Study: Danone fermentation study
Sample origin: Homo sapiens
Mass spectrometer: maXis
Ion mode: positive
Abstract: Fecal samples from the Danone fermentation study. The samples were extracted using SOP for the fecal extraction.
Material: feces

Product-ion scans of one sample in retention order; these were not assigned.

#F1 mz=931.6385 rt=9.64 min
(931.6439 100) (929.6709 18) (929.1613 13) (928.1418 5) (928.6439 4) (621.4131 4) (563.3759 3) (389.2566 3) (87.0424 3) (908.1252 3) (907.6166 3) (505.3329 3) (447.2883 2) (679.4554 2) (795.5425 2) (927.6910 2) (737.4913 2) (117.0898 2) (680.4609 2) (911.6320 1) (853.5915 1) (908.6162 1)

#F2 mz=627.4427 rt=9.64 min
(625.5005 100) (563.3818 7) (117.0882 7) (447.2913 6) (438.2895 6) (621.4116 6) (186.1243 5) (389.2409 5) (215.1490 5) (233.1726 5) (625.4099 4) (247.8325 4) (505.3298 4) (99.0803 4) (409.2636 4) (317.1742 4) (525.3491 4) (267.1742 4) (351.2213 4) (624.4310 4) (286.8553 3) (305.8683 3)

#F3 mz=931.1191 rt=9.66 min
(931.1207 100) (929.1551 33) (928.6416 25) (928.1486 20) (87.0429 10) (907.6202 9) (908.1127 7) (795.5487 7) (927.6053 7) (117.0905 6) (81.0296 6) (389.2583 5) (563.3716 5) (853.5775 4) (505.3431 4) (908.6149 4) (621.4122 4) (679.4587 4) (233.1714 4) (737.5029 4) (738.5036 4) (796.5548 3)

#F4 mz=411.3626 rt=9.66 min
(411.3603 100) (83.0844 7) (177.1633 7) (149.0964 7) (163.1083 6) (147.1168 5) (149.1303 5) (137.1329 5) (322.7946 5) (138.9727 4) (275.2725 4) (230.0670 4) (107.0836 4) (133.9826 4) (109.0633 4) (257.2278 4) (215.0965 3) (147.0794 3) (85.0516 3) (123.0845 3) (174.0488 3) (176.1124 3)

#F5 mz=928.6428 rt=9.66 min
(928.6419 100) (87.0423 47) (908.6124 32) (908.1158 31) (907.6229 23) (796.5454 19) (926.6781 19) (795.5485 17) (925.6627 17) (911.6204 16) (737.5068 16) (563.3764 15) (447.2930 15) (679.4692 14) (924.6402 14) (233.1767 13) (621.4145 13) (622.4208 13) (371.2382 12) (853.5942 12) (287.1894 11) (331.2092 9)

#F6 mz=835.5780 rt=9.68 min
(835.5768 100) (87.0408 22) (117.0905 20) (833.5992 19) (380.2491 13) (233.1765 13) (157.1220 12) (641.9375 10) (175.1321 10) (99.0800 9) (737.4915 9) (833.0845 9) (325.2198 8) (525.8535 8) (81.0291 8) (429.2826 8) (525.3554 8) (783.5468 8) (783.1896 8) (313.2041 8) (496.8240 8) (447.2898 7)

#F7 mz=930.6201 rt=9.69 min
(930.6230 100) (928.6456 37) (928.1447 31) (907.6216 14) (87.0435 9) (908.1234 6) (927.5912 4) (908.6179 3) (927.1979 2) (679.4657 2) (795.5485 2) (926.6875 2) (99.0772 2) (796.5514 2) (563.3705 2) (909.1593 2) (175.1349 1) (929.0401 1) (117.0879 1) (928.7371 1) (792.6024 1) (198.1216 1)

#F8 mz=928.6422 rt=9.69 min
(928.6422 100) (87.0434 67) (908.1182 50) (907.6183 27) (925.6573 27) (908.6149 24) (563.3779 19) (926.1662 18) (926.6546 15) (203.1273 12) (99.0794 12) (679.4517 12) (621.4268 11) (795.5519 10) (233.1733 10) (229.1426 9) (879.0918 8) (261.1702 8) (878.5998 8) (924.7056 7) (621.4614 7) (505.3350 7)

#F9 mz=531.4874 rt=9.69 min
(531.4871 100) (227.1952 6) (430.3818 4) (529.4196 4) (431.3900 3) (352.3454 2) (228.2022 2) (336.7943 2) (529.2193 2) (193.1192 2) (290.1420 2) (435.2603 2) (527.1669 2) (498.4970 2) (216.9233 2) (514.3447 2) (175.0907 2) (254.1126 2) (516.4698 2) (528.4130 2) (207.1212 2) (528.9876 2)

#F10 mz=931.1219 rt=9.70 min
(931.1234 100) (928.6430 38) (928.1431 35) (929.1508 20) (87.0428 9) (908.1146 7) (907.6306 5) (117.0888 5) (908.6265 3) (203.1310 2) (927.6072 2) (927.1738 2) (175.1337 1) (844.5609 1) (621.4060 1) (258.1646 1) (447.2897 1) (99.0765 1) (929.0583 1) (885.6235 1) (921.1722 1) (909.1301 1)

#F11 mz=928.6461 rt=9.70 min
(928.6473 100) (87.0423 68) (908.1229 42) (907.6173 36) (926.1727 23) (925.6686 20) (926.6578 20) (908.6446 14) (117.0914 11) (203.1265 11) (909.1199 11) (417.2443 10) (879.1068 9) (924.6219 9) (99.0794 8) (313.1954 7) (258.1694 7) (337.1013 7) (145.0853 7) (533.3276 7) (487.3331 7) (175.1351 6)

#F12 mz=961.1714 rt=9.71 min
(961.1685 100) (959.6561 31) (958.7056 16) (958.1967 11) (959.1865 10) (175.1322 6) (792.5981 5) (957.6639 4) (957.1610 4) (795.5321 4) (87.0427 3) (957.2032 3) (737.4988 3) (117.0906 3) (447.2944 3) (337.0952 3) (930.6105 2) (796.5458 2) (956.9535 2) (957.3209 2) (911.6545 2) (931.1168 2)

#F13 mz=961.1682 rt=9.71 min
(961.1663 100) (959.6598 28) (958.6935 26) (959.1978 15) (958.1892 15) (957.1727 6) (175.1324 5) (117.0931 4) (957.6819 4) (87.0424 3) (737.5125 3) (233.1742 3) (959.1172 2) (792.5858 2) (447.3041 2) (621.4171 2) (958.6188 2) (854.5822 2) (957.9860 2) (958.0851 2) (302.2098 2) (931.1385 2)

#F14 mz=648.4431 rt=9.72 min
(648.4426 100) (337.1040 51) (608.4203 11) (338.1074 9) (646.4569 9) (117.0892 7) (247.8282 6) (609.4307 5) (447.2996 4) (267.1722 4) (81.0298 4) (621.4118 4) (236.9494 4) (244.1697 4) (503.3166 4) (379.2404 4) (505.3242 4) (186.1283 4) (610.4308 4) (387.2440 4) (215.1509 4) (309.2166 4)

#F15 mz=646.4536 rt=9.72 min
(337.1046 100) (608.4125 80) (186.1224 32) (99.0790 29) (643.4697 27) (488.3329 23) (175.1361 23) (233.1741 23) (117.0885 22) (273.1931 22) (644.4567 22) (81.0681 21) (115.0735 19) (503.3198 19) (467.3058 19) (254.9608 19) (505.3200 19) (554.3726 18) (215.1417 16) (563.3768 16) (305.8793 16) (232.9123 15)

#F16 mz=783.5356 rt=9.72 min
(783.5322 100) (781.5303 22) (781.8817 21) (781.2119 17) (87.0430 10) (117.0882 9) (780.2242 9) (215.1439 8) (344.8971 8) (780.5585 8) (383.2563 8) (229.1400 8) (267.1796 7) (81.0318 7) (429.2844 6) (203.1253 6) (438.2857 6) (325.2192 6) (525.8506 6) (115.0749 6) (779.5402 5) (779.9119 5)

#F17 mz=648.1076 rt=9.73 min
(648.1083 100) (337.1049 39) (117.0880 10) (608.4287 8) (267.1762 5) (186.1253 5) (338.1038 5) (389.2500 4) (273.1849 4) (646.4412 4) (233.1767 4) (99.0792 4) (215.1452 4) (305.8744 3) (175.1323 3) (306.2118 3) (447.2950 3) (645.7818 3) (505.3355 3) (646.1131 3) (256.9514 3) (545.3680 3)

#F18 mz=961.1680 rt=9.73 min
(961.1687 100) (958.1926 21) (959.6586 19) (958.6934 15) (959.1926 7) (957.6649 4) (737.5068 4) (795.5377 4) (117.0885 3) (957.1846 3) (175.1337 3) (853.5909 2) (959.4678 2) (389.2512 2) (505.3567 2) (619.4055 1) (186.1202 1) (371.2393 1) (679.4581 1) (931.6251 1) (337.1001 1) (911.6350 1)

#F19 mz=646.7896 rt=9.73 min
(337.1053 100) (117.0903 42) (608.4279 27) (244.1702 27) (99.0782 26) (644.4775 26) (621.4176 24) (186.1268 23) (175.1327 23) (467.3060 21) (302.2073 20) (447.2818 20) (273.1862 20) (247.8329 17) (233.1762 16) (503.3214 16) (496.3294 15) (305.8735 14) (215.1501 13) (389.2566 13) (331.2009 13) (387.2365 12)

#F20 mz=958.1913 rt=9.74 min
(958.1849 100) (955.7128 39) (853.5951 28) (117.0922 24) (175.1316 22) (621.4144 21) (956.2149 20) (81.0306 19) (679.4663 16) (215.1598 14) (291.2159 13) (911.6315 13) (796.5453 9) (505.3358 9) (795.5372 9) (487.3186 9) (447.2866 8) (737.4957 8) (563.3785 8) (854.5886 8) (680.4455 8) (937.6656 8)

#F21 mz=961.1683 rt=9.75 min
(961.1686 100) (959.6592 16) (958.6906 16) (958.1940 13) (959.1913 8) (117.0872 3) (87.0427 2) (621.4160 2) (447.2951 2) (563.3798 2) (115.0750 2) (331.2137 2) (389.2505 2) (796.5394 2) (912.6488 2) (957.1844 2) (737.4969 2) (505.3311 2) (99.0788 2) (679.4650 2) (795.5526 2) (957.6691 1)

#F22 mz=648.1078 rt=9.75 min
(648.1063 100) (337.1031 28) (338.1043 5) (305.8688 5) (81.0294 5) (646.4374 5) (267.1748 4) (117.0898 4) (505.3320 4) (621.4171 4) (447.2893 4) (175.1344 4) (215.1473 4) (409.2692 4) (247.8348 4) (389.2520 4) (244.1681 3) (286.8568 3) (233.1754 3) (646.4713 3) (302.2172 3) (380.2380 3)

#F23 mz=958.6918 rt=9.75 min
(958.6920 100) (117.0884 16) (957.1687 15) (795.5434 14) (853.5751 14) (955.7067 13) (956.2164 13) (737.5023 12) (99.0752 12) (175.1300 11) (389.2469 10) (854.5884 9) (679.4651 9) (954.6976 8) (505.3328 8) (621.4151 8) (956.7286 8) (955.6283 8) (291.2169 8) (331.2092 7) (447.2934 7) (793.5249 7)

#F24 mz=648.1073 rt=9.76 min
(648.1082 100) (337.1050 21) (117.0919 7) (267.1777 6) (244.1628 5) (186.1238 5) (247.8289 5) (646.4595 5) (215.1452 4) (175.1314 4) (81.0297 3) (338.1068 3) (248.1650 3) (302.2080 3) (380.2324 2) (389.2569 2) (233.1759 2) (286.8595 2) (416.3126 2) (363.9147 2) (447.2918 2) (621.4296 2)

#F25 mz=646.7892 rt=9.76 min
(337.1046 100) (117.0883 63) (186.1219 58) (305.8726 53) (175.1301 40) (302.2063 37) (371.2411 33) (247.8303 33) (447.2947 32) (81.0300 31) (438.2852 29) (99.0786 27) (416.3133 26) (115.0725 26) (228.8141 25) (563.3706 23) (409.2591 22) (215.1407 21) (87.0413 20) (233.1705 20) (467.8100 20) (505.3267 20)

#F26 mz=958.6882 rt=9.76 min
(958.6893 100) (117.0896 38) (679.4540 33) (175.1324 27) (447.2905 26) (737.5012 24) (505.3306 21) (389.2551 21) (795.5362 21) (563.3764 21) (186.1223 17) (115.0741 17) (854.5754 15) (680.4598 13) (911.6006 13) (957.1826 13) (955.7355 13) (87.0431 12) (796.5467 12) (956.1688 12) (331.2174 11) (621.4136 11)

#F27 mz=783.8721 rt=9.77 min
(783.8749 100) (782.2232 30) (781.8788 19) (87.0432 10) (175.1341 9) (117.0912 8) (781.5427 8) (447.3015 6) (781.5880 6) (215.1425 6) (389.2489 5) (781.2054 5) (621.4230 5) (186.1195 5) (331.2046 5) (467.2852 4) (351.2273 4) (780.4640 4) (780.1861 4) (203.1329 3) (496.3315 3)

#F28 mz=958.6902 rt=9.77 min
(958.6896 100) (957.1785 13) (563.3749 11) (956.7210 10) (117.0908 10) (737.4920 10) (175.1313 10) (955.7190 10) (233.1740 10) (621.4190 9) (447.2944 9) (273.1887 9) (157.1246 8) (795.5350 7) (853.5817 7) (956.2120 7) (679.4609 6) (389.2499 6) (302.2081 6) (506.3398 6) (115.0751 5) (950.1866 5)

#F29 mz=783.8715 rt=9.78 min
(783.8740 100) (781.8818 18) (782.2178 15) (781.5379 14) (117.0897 8) (87.0428 6) (781.2066 6) (780.6125 5) (438.2950 5) (215.1468 5) (99.0799 5) (447.2896 5) (467.8090 4) (525.3566 4) (137.1054 4) (389.2659 4) (467.3069 4) (247.8278 3) (679.4644 3) (81.0303 3) (737.5070 3) (505.3177 3)

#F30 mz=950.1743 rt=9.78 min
(117.0904 100) (87.0416 60) (175.1338 59) (946.1500 58) (946.6429 55) (233.1748 47) (101.0933 45) (621.4202 39) (244.1662 34) (737.5089 32) (563.3764 31) (447.3000 31) (911.6288 30) (215.1503 30) (273.1883 29) (360.2485 28) (389.2520 28) (738.5119 28) (291.2117 26) (853.5864 25) (795.5300 25) (115.0730 25)

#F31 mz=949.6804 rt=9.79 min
(117.0914 100) (175.1345 82) (244.1637 69) (233.1742 58) (946.1497 53) (302.2084 53) (945.6411 48) (215.1479 46) (115.0742 44) (331.2283 41) (273.1899 38) (447.2946 32) (737.5101 30) (87.0429 29) (99.0794 28) (679.4550 27) (853.5815 26) (360.2498 26) (157.1228 25) (101.0947 25) (159.1361 24) (946.6640 24)

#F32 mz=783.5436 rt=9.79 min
(783.5414 100) (781.8804 14) (781.5455 11) (781.2043 9) (117.0887 8) (175.1326 7) (87.0424 6) (525.8555 6) (621.4131 5) (779.5643 5) (203.1286 5) (409.2704 5) (737.5072 5) (447.3008 5) (781.6433 5) (780.5805 5) (99.0790 4) (780.2201 4) (460.6558 4) (186.1233 4) (101.0943 4) (81.0289 4)

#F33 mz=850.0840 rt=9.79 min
(850.0776 100) (807.9980 42) (847.0965 37) (847.6067 30) (848.1002 17) (827.0897 16) (826.5724 13) (847.5414 10) (847.6936 10) (805.5330 9) (846.5703 9) (846.0672 8) (809.0132 7) (798.0610 7) (847.2335 7) (117.0894 7) (353.0003 7) (846.6186 6) (215.1661 6) (845.6332 6) (142.9410 6) (360.2740 6)

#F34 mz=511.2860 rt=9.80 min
(142.9380 100) (508.5849 77) (509.5890 30) (511.2862 25) (299.3033 16) (282.2780 15) (509.5017 12) (509.2586 11) (254.2529 10) (509.3090 9) (143.9378 8) (281.3024 7) (205.8417 7) (182.1441 6) (186.1241 6) (177.1114 6) (508.1450 6) (508.1823 6) (385.9485 6) (469.2933 6) (508.3885 6) (253.1881 5)

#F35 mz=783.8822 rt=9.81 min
(783.8762 100) (781.8831 13) (782.2220 12) (781.2100 8) (99.0790 8) (781.5383 7) (409.2660 7) (87.0425 6) (679.4761 5) (525.3599 5) (496.3298 4) (737.5010 4) (389.2477 4) (496.8247 4) (554.3719 4) (117.0907 4) (780.5687 4) (325.2226 4) (244.1658 3) (267.1854 3) (776.8931 3) (233.1799 3)

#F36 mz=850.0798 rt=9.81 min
(850.0787 100) (847.0959 30) (847.5890 30) (807.9978 24) (848.0914 13) (847.2386 11) (845.5864 10) (679.5247 8) (157.1234 7) (827.0568 7) (322.2246 7) (826.5771 7) (846.5757 6) (675.9821 6) (809.0098 5) (99.0784 5) (397.2765 5) (261.1748 5) (798.0505 5) (87.0456 5) (115.0726 5) (846.9045 4)

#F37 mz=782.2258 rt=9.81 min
(782.2237 100) (117.0895 70) (780.5723 54) (233.1771 41) (157.1221 40) (175.1306 39) (779.5056 33) (679.4500 33) (467.8068 32) (505.3368 32) (779.5504 32) (203.1282 31) (778.6021 31) (87.0434 30) (439.2892 30) (737.5004 30) (81.0305 29) (621.4230 28) (719.5035 27) (313.2003 27) (554.3673 26) (554.8795 26)

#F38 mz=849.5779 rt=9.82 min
(849.5763 100) (808.0027 28) (847.6004 23) (847.0988 23) (845.5906 11) (847.6714 8) (826.5756 8) (679.5237 7) (677.5051 7) (157.1208 6) (81.0289 6) (805.5232 6) (827.0830 5) (846.5771 5) (809.0141 5) (848.0605 5) (846.6598 5) (846.9669 4) (87.0458 4) (846.8859 4) (101.0977 4) (565.4230 4)

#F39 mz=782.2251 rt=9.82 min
(782.2192 100) (779.5119 41) (737.5036 40) (117.0909 40) (87.0441 39) (554.3759 23) (467.3102 23) (780.5615 23) (409.2697 22) (693.9967 19) (679.4514 19) (779.5715 18) (203.1282 18) (438.2849 18) (778.5358 17) (244.1705 16) (344.9023 15) (447.2983 15) (525.3391 15) (306.2060 14) (389.2579 14) (780.5234 14)

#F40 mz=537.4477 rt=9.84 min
(537.4462 100) (282.2779 49) (283.2802 13) (299.3020 13) (281.2939 9) (254.2480 6) (227.2008 6) (185.2056 4) (81.0693 4) (278.2777 4) (280.2606 4) (475.2322 4) (177.1124 4) (421.2533 4) (475.2901 4) (535.2435 4) (137.1279 3) (535.3425 3) (307.2501 3) (264.8189 3) (534.2123 3) (149.0635 3)

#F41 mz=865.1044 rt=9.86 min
(865.0980 100) (87.0438 28) (863.5784 19) (861.2569 18) (581.4164 16) (862.5970 15) (862.6426 14) (862.1214 13) (863.5033 12) (157.1209 10) (861.5956 10) (99.0792 10) (117.0894 9) (233.1780 9) (861.5424 8) (123.1147 8) (409.7855 8) (863.0964 8) (166.1366 7) (860.9468 7) (720.4879 7) (785.5799 7)

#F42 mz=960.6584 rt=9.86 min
(960.6643 100) (958.6873 13) (958.1817 12) (957.6631 6) (957.1679 6) (87.0430 5) (936.6381 4) (911.6274 3) (563.3716 2) (621.4191 2) (937.1251 2) (737.5052 2) (795.5480 2) (505.3379 2) (117.0912 2) (679.4648 2) (447.2900 2) (680.4646 1) (853.5850 1) (937.6488 1) (738.5044 1) (233.1726 1)

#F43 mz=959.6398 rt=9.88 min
(959.6425 100) (957.6644 36) (957.1621 32) (87.0428 10) (937.1364 7) (175.1330 6) (937.6460 5) (936.6334 5) (117.0910 4) (737.5051 4) (679.4653 4) (795.5444 3) (955.6956 3) (203.1256 3) (957.3235 3) (447.2958 3) (957.5627 2) (738.5066 2) (680.4595 2) (956.2034 2) (622.4260 2) (911.6338 2)

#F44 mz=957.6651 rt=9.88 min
(957.6673 100) (87.0427 46) (937.1371 41) (936.6418 28) (679.4628 25) (117.0899 24) (795.5468 23) (563.3726 22) (937.6450 22) (911.6345 20) (737.5019 18) (505.3337 16) (955.6995 16) (938.1399 14) (955.1769 13) (203.1274 13) (389.2466 12) (564.3746 12) (853.5921 12) (954.7021 12) (622.4331 12) (81.0310 12)

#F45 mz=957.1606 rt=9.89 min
(957.1632 100) (937.1265 70) (87.0433 54) (936.6389 48) (937.6434 38) (795.5433 33) (621.4170 29) (203.1264 28) (737.4973 27) (679.4724 25) (563.3768 23) (911.6353 20) (679.4464 20) (955.2114 19) (99.0794 18) (81.0292 16) (938.1396 16) (953.1799 15) (447.2903 14) (622.4095 13) (954.6828 13) (475.2866 13)

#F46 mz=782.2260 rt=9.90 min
(782.2256 100) (255.2274 32) (99.0800 24) (267.1778 23) (780.5790 23) (779.5151 22) (447.2966 21) (438.2865 20) (467.3073 20) (778.5426 20) (554.3602 19) (737.5084 19) (780.5288 17) (505.3480 16) (612.4200 15) (621.4146 15) (244.1682 14) (115.0755 14) (679.4703 14) (175.1335 14)

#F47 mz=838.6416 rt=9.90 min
(838.6364 100) (835.5665 14) (99.0798 14) (783.5345 13) (447.2937 12) (583.3890 11) (783.8806 11) (186.1237 11) (679.4578 10) (784.5388 10) (389.2547 9) (795.5447 9) (403.2752 8) (345.2332 8) (467.3038 8) (497.3407 8) (784.2037 7) (175.1308 7) (525.3439 7) (87.0422 7) (117.0880 7) (836.5304 6)

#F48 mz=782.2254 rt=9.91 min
(782.2183 100) (780.5582 24) (780.2363 24) (117.0902 21) (233.1743 21) (780.6675 21) (525.3493 19) (447.2956 19) (325.2216 18) (87.0423 18) (157.1236 16) (779.5344 16) (99.0806 16) (467.3089 16) (737.5026 15) (778.5565 15) (244.1646 15) (496.3248 15) (383.2588 14) (679.4581 14) (175.1326 14) (255.2266 13)

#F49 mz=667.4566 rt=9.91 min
(667.4498 100) (175.1342 11) (665.5663 10) (186.1218 9) (313.2033 8) (267.1810 8) (273.1871 8) (215.1455 7) (117.0901 7) (665.4949 7) (302.2063 6) (665.9482 6) (387.2449 6) (664.4916 6) (247.8304 6) (311.3053 6) (621.4109 5) (496.2751 5) (648.4396 5) (665.8463 5) (306.2107 5) (665.4422 5)

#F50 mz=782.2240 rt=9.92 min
(782.2222 100) (117.0903 16) (780.5737 15) (409.2691 14) (737.5034 14) (780.6522 14) (779.5161 14) (325.2213 13) (447.2958 13) (525.3487 13) (255.2344 12) (776.5469 12) (780.5260 11) (496.3325 11) (438.2859 11) (233.1727 10) (679.4518 10) (186.1255 10) (554.3754 10) (87.0444 9) (780.2303 9) (563.3824 9)

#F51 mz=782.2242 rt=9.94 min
(782.2228 100) (496.3281 47) (467.3066 41) (621.4122 38) (780.5670 37) (779.5115 31) (389.2516 30) (175.1337 27) (305.8726 25) (267.1754 24) (780.2355 24) (525.3577 23) (780.5173 23) (409.2670 23) (679.4741 22) (87.0441 21) (447.2989 21) (99.0797 18) (117.0885 18) (612.4129 17) (737.5099 17) (780.6567 17)

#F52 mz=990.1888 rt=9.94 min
(990.1868 100) (988.6808 29) (987.2064 19) (987.7129 9) (988.2272 7) (986.6953 4) (986.2084 4) (87.0417 3) (969.6725 3) (244.1613 2) (988.1115 2) (959.6447 2) (337.1040 2) (911.6199 2) (960.6610 2) (854.5678 2) (987.0873 2) (175.1295 2) (115.0760 2) (389.2552 2) (503.3352 2) (853.5975 2)

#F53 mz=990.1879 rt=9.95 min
(990.1930 100) (987.7139 19) (987.2153 13) (988.2274 11) (986.1944 7) (117.0908 7) (986.7169 5) (233.1709 4) (795.5419 4) (966.6623 4) (987.2736 3) (99.0791 3) (115.0794 3) (563.3626 3) (737.4867 3) (302.2045 3) (961.1678 3) (186.1215 3) (824.5711 2) (546.3688 2) (937.6481 2) (988.0543 2)

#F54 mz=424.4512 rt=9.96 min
(424.4541 100) (365.1321 8) (192.0157 5) (286.9903 5) (363.2383 5) (229.0832 4) (247.9765 4) (191.0586 4) (205.1951 4) (371.1479 4) (200.2090 3) (312.3167 3) (173.1758 3) (138.1368 3) (172.1717 3) (213.1105 3) (255.0927 3) (382.2058 3) (405.3272 3) (235.1304 3) (407.3488 3) (422.3071 3)

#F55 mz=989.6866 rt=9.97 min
(989.6859 100) (987.7070 18) (987.2099 14) (986.7009 7) (87.0442 5) (117.0888 5) (175.1308 3) (737.5083 2) (986.2640 2) (186.1288 2) (795.5354 2) (99.0825 2) (986.1831 2) (911.6154 2) (177.1203 2) (447.2987 2) (387.2318 2) (985.7324 1) (677.4308 1) (561.3616 1) (959.6284 1) (563.3985 1)

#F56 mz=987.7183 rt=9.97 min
(987.7156 100) (986.1971 33) (117.0899 19) (795.5433 19) (360.2497 17) (985.2281 15) (680.4764 15) (87.0429 14) (621.4213 12) (447.2801 10) (979.1912 10) (679.4633 10) (175.1326 10) (270.7032 9) (911.6301 9) (677.4368 9) (854.5967 9) (563.3688 9) (331.2242 8) (622.4170 8) (796.5458 8) (965.6443 8)

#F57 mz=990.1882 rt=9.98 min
(990.1881 100) (988.6696 27) (987.7093 18) (987.2084 16) (988.2191 10) (986.6962 6) (986.1882 4) (737.5006 3) (87.0416 2) (795.5415 2) (563.3821 2) (117.0899 2) (233.1732 2) (853.5905 2) (99.0788 2) (505.3363 2) (966.1743 1) (115.0779 1) (961.1828 1) (101.0952 1) (371.2385 1) (988.5499 1)

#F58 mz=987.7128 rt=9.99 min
(987.7148 100) (986.1813 40) (737.5123 34) (117.0890 24) (985.2284 18) (505.3441 16) (233.1761 16) (679.4591 15) (985.7269 15) (81.0307 14) (795.5397 14) (984.7350 14) (621.4033 12) (680.4634 12) (853.5870 12) (978.7084 11) (854.5886 11) (985.6597 11) (291.2180 11) (389.2455 11) (983.7012 11) (796.5406 10)

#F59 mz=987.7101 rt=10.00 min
(987.7101 100) (87.0430 50) (986.1920 42) (447.2917 31) (621.4138 31) (965.6594 25) (679.4689 23) (853.5904 20) (966.1586 20) (985.7240 20) (795.5426 19) (985.2256 19) (115.0742 15) (313.1983 15) (175.1333 14) (117.0901 14) (563.3789 14) (233.1715 13) (389.2660 13) (737.5112 12) (371.2297 12) (911.6229 11)

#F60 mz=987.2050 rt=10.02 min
(987.2024 100) (87.0433 22) (679.4614 21) (795.5428 18) (117.0900 17) (965.6699 14) (984.7435 14) (175.1339 13) (737.4968 13) (966.6746 12) (853.5855 12) (966.1570 12) (911.6230 11) (233.1720 10) (505.3370 10) (621.4224 10) (984.7053 10) (854.6031 9) (389.2568 9) (99.0801 9) (984.2140 9) (102.1002 9)

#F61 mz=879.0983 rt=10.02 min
(879.0973 100) (876.1155 26) (876.6203 23) (877.1251 15) (874.6200 6) (856.0910 6) (826.5770 5) (876.9762 5) (563.3998 5) (875.6555 5) (877.5621 4) (157.1189 4) (399.2850 4) (835.5695 4) (858.0687 4) (324.2258 4) (876.2399 4) (539.2614 3) (597.3701 3) (827.0681 3) (99.0775 3) (855.5937 3)

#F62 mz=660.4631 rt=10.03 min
(117.0906 100) (186.1219 81) (247.8294 80) (233.1750 68) (438.2879 65) (244.1671 54) (447.2954 51) (175.1317 45) (389.2511 43) (267.1775 42) (409.2664 40) (99.0788 38) (115.0742 38) (215.1450 38) (496.3275 37) (658.4926 37) (563.3732 35) (658.1147 34) (660.4687 33) (248.1645 32) (273.1889 31) (657.3690 30)

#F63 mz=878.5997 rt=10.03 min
(878.5968 100) (876.6198 23) (876.1258 21) (874.6088 19) (874.1111 11) (855.5768 11) (875.1063 11) (157.1211 10) (856.1064 8) (876.6987 8) (595.2692 7) (217.1034 6) (875.5784 6) (206.1405 5) (875.6139 5) (233.1146 4) (875.7444 4) (505.3282 4) (764.0530 4) (283.2659 4) (728.4847 4) (248.1646 4)
